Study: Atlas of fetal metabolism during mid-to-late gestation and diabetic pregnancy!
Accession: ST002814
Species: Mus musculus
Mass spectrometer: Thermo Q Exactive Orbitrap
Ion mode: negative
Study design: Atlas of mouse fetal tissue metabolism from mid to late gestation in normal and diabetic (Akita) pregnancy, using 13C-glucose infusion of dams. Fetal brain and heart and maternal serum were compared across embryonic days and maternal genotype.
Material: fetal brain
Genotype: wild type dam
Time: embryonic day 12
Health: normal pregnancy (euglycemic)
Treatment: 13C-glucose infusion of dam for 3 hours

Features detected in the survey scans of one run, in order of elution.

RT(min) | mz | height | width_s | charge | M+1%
0.49 | 166.0678 | 1.3e4 | 44 | - | -
0.55 | 182.9981 | 1.0e4 | 27 | - | -
0.61 | 182.9457 | 3.4e4 | 30 | - | -
0.61 | 166.0638 | 2.0e4 | 54 | - | -
0.78 | 94.9910 | 1.0e4 | 61 | - | -
0.83 | 166.0595 | 2.5e4 | 65 | - | -
0.83 | 166.0306 | 2.4e4 | 17 | - | -
1.01 | 182.9290 | 2.9e4 | 24 | - | -
1.06 | 184.9436 | 9.9e3 | 20 | - | -
1.11 | 182.9342 | 9.6e4 | 80 | - | -
1.11 | 182.9794 | 2.9e4 | 24 | - | -
1.18 | 167.0516 | 2.5e4 | 27 | - | -
1.23 | 166.0762 | 3.1e4 | 34 | - | -
1.23 | 166.0458 | 2.9e4 | 54 | - | -
1.34 | 182.9897 | 8.4e4 | 20 | - | -
1.39 | 416.7571 | 1.7e5 | 18 | - | -
1.44 | 742.5333 | 2.0e5 | 37 | - | -
1.44 | 714.5023 | 1.9e5 | 40 | - | -
1.44 | 892.5639 | 1.7e5 | 37 | - | -
1.44 | 740.5169 | 1.5e5 | 29 | - | -
1.44 | 499.2581 | 1.5e5 | 29 | - | -
1.49 | 275.1660 | 1.7e5 | 14 | - | -
1.49 | 331.2618 | 1.7e5 | 17 | - | -
1.49 | 896.5938 | 1.4e5 | 31 | - | -
1.49 | 337.3087 | 1.4e5 | 22 | - | -
1.49 | 326.1446 | 1.3e5 | 23 | - | -
1.49 | 736.4873 | 1.3e5 | 12 | - | -
1.49 | 121.5712 | 1.1e5 | 12 | - | -
1.49 | 473.2774 | 9.5e4 | 17 | - | -
1.49 | 72.5895 | 9.2e4 | 14 | - | -
1.49 | 88.1722 | 8.4e4 | 17 | - | -
1.53 | 681.2903 | 2.1e5 | 23 | - | -
1.53 | 613.5361 | 1.9e5 | 17 | - | -
1.53 | 309.1721 | 1.9e5 | 17 | - | -
1.53 | 431.3337 | 1.6e5 | 23 | - | -
1.53 | 88.0606 | 1.5e5 | 29 | - | -
1.53 | 305.2458 | 1.5e5 | 22 | - | -
1.53 | 295.2250 | 1.5e5 | 23 | - | -
1.53 | 353.1971 | 1.4e5 | 20 | - | -
1.53 | 240.0569 | 1.4e5 | 19 | - | -
1.53 | 381.2284 | 1.4e5 | 14 | - | -
1.53 | 183.0090 | 1.4e5 | 17 | - | -
1.53 | 267.0903 | 1.4e5 | 14 | - | -
1.53 | 337.2026 | 1.3e5 | 22 | - | -
1.53 | 309.2772 | 1.2e5 | 17 | - | -
1.53 | 339.3238 | 1.2e5 | 32 | - | -
1.53 | 485.4232 | 1.2e5 | 17 | - | -
1.53 | 367.3554 | 1.1e5 | 14 | - | -
1.53 | 91.1753 | 1.1e5 | 31 | - | -
1.53 | 241.0546 | 1.1e5 | 18 | - | -
1.58 | 283.2362 | 2.2e5 | 17 | - | -
1.58 | 723.5108 | 2.1e5 | 26 | - | -
1.58 | 373.2566 | 2.1e5 | 25 | - | -
1.58 | 225.1839 | 2.0e5 | 11 | - | -
1.58 | 536.5001 | 1.9e5 | 17 | - | -
1.58 | 267.2309 | 1.9e5 | 17 | - | -
1.58 | 371.2773 | 1.7e5 | 25 | - | -
1.58 | 283.3271 | 1.7e5 | 14 | - | -
1.58 | 585.5046 | 1.6e5 | 11 | - | -
1.58 | 528.3049 | 1.6e5 | 28 | - | -
1.58 | 321.2081 | 1.3e5 | 14 | - | -
1.58 | 375.3087 | 1.2e5 | 31 | - | -
1.58 | 77.4764 | 1.2e5 | 23 | - | -
1.58 | 90.9514 | 1.0e5 | 34 | - | -
1.58 | 341.2671 | 1.0e5 | 14 | - | -
1.58 | 182.9870 | 8.5e4 | 17 | - | -
1.58 | 77.5888 | 8.1e4 | 17 | - | -
1.62 | 233.1526 | 2.2e5 | 29 | - | -
1.62 | 373.2926 | 2.2e5 | 17 | - | -
1.62 | 311.2204 | 2.1e5 | 17 | - | -
1.62 | 297.2775 | 2.1e5 | 26 | - | -
1.62 | 255.2856 | 2.0e5 | 22 | - | -
1.62 | 765.5084 | 2.0e5 | 23 | - | -
1.62 | 716.5175 | 2.0e5 | 43 | - | -
1.62 | 403.3035 | 1.8e5 | 25 | - | -
1.62 | 355.2212 | 1.7e5 | 23 | - | -
1.62 | 270.2059 | 1.6e5 | 17 | - | -
1.62 | 307.2734 | 1.4e5 | 23 | - | -
1.62 | 239.1266 | 1.3e5 | 23 | - | -
1.62 | 763.5549 | 1.2e5 | 28 | - | -
1.62 | 894.5788 | 1.2e5 | 43 | - | -
1.62 | 70.3164 | 1.2e5 | 20 | - | -
1.67 | 346.2124 | 2.2e5 | 17 | - | -
1.67 | 243.1944 | 2.1e5 | 11 | - | -
1.67 | 313.2357 | 2.0e5 | 17 | - | -
1.67 | 223.0263 | 1.8e5 | 17 | - | -
1.67 | 145.0484 | 1.8e5 | 20 | - | -
1.67 | 169.1212 | 1.7e5 | 20 | - | -
1.67 | 184.0957 | 1.6e5 | 12 | - | -
1.67 | 841.5362 | 1.5e5 | 34 | - | -
1.67 | 339.2627 | 1.1e5 | 17 | - | -
1.67 | 358.2207 | 1.0e5 | 17 | - | -
1.72 | 324.2156 | 1.8e5 | 20 | - | -
1.72 | 341.2414 | 1.8e5 | 20 | - | -
1.72 | 227.1267 | 1.6e5 | 20 | - | -
1.72 | 258.1146 | 1.6e5 | 14 | - | -
1.72 | 210.1478 | 1.4e5 | 23 | - | -
1.72 | 290.2104 | 1.3e5 | 17 | - | -
1.72 | 149.0221 | 1.2e5 | 23 | - | -
1.77 | 280.3844 | 2.1e5 | 25 | - | -
